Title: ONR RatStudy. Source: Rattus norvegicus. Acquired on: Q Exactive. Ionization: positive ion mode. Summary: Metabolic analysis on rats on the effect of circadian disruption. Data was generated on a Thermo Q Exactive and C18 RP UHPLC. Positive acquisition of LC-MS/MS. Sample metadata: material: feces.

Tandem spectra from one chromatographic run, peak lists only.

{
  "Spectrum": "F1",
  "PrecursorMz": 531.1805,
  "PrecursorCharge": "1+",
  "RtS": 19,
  "data": [[157.0348,0.04],[247.0661,0.03],[265.0766,0.02],[277.0898,1.00],[278.0953,0.09],[295.0868,0.45],[296.0888,0.10],[531.1766,0.06]]
}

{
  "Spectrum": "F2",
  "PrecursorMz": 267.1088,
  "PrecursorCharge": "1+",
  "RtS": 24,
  "data": [[55.0547,0.03],[101.0598,0.07],[123.0917,0.02],[136.0618,0.48],[149.0710,0.02],[150.0551,0.06],[152.0567,0.21],[164.0707,0.28],[165.0746,0.03],[167.0816,0.04],[208.0606,1.00],[209.0640,0.11],[223.1442,0.04],[248.0667,0.06],[250.0825,0.03],[267.1088,0.60]]
}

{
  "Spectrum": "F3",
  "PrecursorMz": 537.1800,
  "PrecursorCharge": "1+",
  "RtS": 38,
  "data": [[52.0581,0.04],[70.0655,0.05],[91.0577,0.06],[99.1224,0.05],[113.9631,0.04],[126.1154,0.05],[140.0683,1.00],[167.0556,0.24],[299.0613,0.41],[300.0613,0.06],[537.1784,0.78]]
}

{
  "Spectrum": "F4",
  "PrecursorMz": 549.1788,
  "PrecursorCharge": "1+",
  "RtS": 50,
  "data": [[52.9051,0.02],[112.0568,0.02],[140.0683,0.27],[225.0427,0.03],[239.0949,0.08],[271.8479,0.02],[277.0895,0.04],[291.8080,0.02],[299.0585,0.03],[301.1236,0.03],[379.1550,0.02],[549.1783,1.00]]
}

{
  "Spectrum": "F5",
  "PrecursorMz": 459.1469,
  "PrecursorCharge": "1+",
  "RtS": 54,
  "data": [[72.0809,0.01],[76.9034,0.01],[116.1430,0.01],[140.0676,0.01],[147.8583,0.01],[167.0554,0.01],[459.1470,1.00]]
}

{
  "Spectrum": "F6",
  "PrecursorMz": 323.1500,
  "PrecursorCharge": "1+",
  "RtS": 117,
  "data": [[55.0547,0.03],[70.0654,0.05],[72.0811,0.03],[74.9902,0.08],[83.0493,0.12],[84.0810,0.04],[86.0966,0.06],[122.0714,0.04],[131.0525,1.00],[132.0560,0.07],[190.0866,0.03],[193.1084,0.71],[194.1121,0.06],[323.1521,0.06]]
}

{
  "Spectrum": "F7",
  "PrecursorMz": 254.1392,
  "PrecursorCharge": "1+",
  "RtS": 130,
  "data": [[56.9653,0.05],[81.0701,0.04],[83.0218,0.05],[93.0699,0.02],[95.0855,0.03],[107.0855,0.03],[119.0856,0.02],[121.1016,0.02],[133.1012,0.02],[145.1011,0.03],[147.1172,0.02],[159.1173,0.03],[173.1328,0.03],[176.0706,0.04],[195.0993,1.00],[217.1224,0.03],[219.1369,0.03],[235.0940,0.05],[236.0377,0.14],[237.1591,0.03],[254.1361,0.12]]
}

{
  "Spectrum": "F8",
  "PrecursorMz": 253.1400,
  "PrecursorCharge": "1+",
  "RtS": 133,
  "data": [[56.9653,0.14],[72.0812,0.09],[81.0701,0.11],[84.0810,0.10],[86.0967,0.06],[95.0856,0.10],[97.9913,0.06],[104.1071,0.06],[107.0855,0.06],[119.0857,0.07],[126.0917,0.07],[129.1019,0.06],[131.0858,0.06],[157.1007,0.06],[171.1169,0.07],[193.0865,0.07],[208.0900,0.08],[217.1228,0.10],[235.0929,0.07],[235.1316,0.09],[236.0378,0.09],[253.1413,1.00]]
}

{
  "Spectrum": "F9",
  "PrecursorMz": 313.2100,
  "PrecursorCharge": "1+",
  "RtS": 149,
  "data": [[70.0655,0.85],[81.0701,0.70],[84.0810,0.56],[86.0966,1.00],[93.0699,0.56],[95.0856,0.51],[105.0699,0.63],[107.0854,0.59],[126.0914,0.76],[131.0856,0.76],[133.1011,0.50],[142.1233,0.48],[143.1181,0.59],[145.1014,0.61],[149.0600,0.92],[157.1012,0.65],[159.1172,0.52],[171.1162,0.45],[180.1023,0.43],[249.1645,0.86],[267.1742,0.82],[295.2052,0.76]]
}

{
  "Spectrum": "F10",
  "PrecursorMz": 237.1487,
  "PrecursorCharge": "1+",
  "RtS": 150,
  "data": [[81.0700,0.74],[84.0810,0.53],[93.0701,0.58],[95.0491,0.70],[95.0856,0.56],[107.0854,0.56],[119.0852,0.44],[121.0646,0.51],[131.0854,0.53],[135.0803,0.58],[141.0545,1.00],[142.0582,1.00],[145.1013,0.49],[159.1173,0.67],[161.0966,0.43],[163.1121,0.46],[173.1173,0.57],[173.1327,0.67],[177.1270,0.52],[201.1274,0.69],[219.1379,0.97],[237.1465,0.98]]
}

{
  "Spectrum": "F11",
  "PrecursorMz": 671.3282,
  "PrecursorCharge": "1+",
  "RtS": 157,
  "data": [[70.0654,0.03],[148.0731,0.02],[182.0815,0.03],[204.0632,0.12],[213.1233,0.07],[347.1579,1.00],[348.1612,0.16]]
}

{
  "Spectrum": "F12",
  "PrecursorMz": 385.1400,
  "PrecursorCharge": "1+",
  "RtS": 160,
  "data": [[120.0808,0.04],[124.0757,0.14],[126.0913,0.02],[166.0864,0.02],[180.1020,1.00],[181.1054,0.10],[196.0970,0.03],[266.0658,0.06],[303.1697,0.27],[304.1728,0.06]]
}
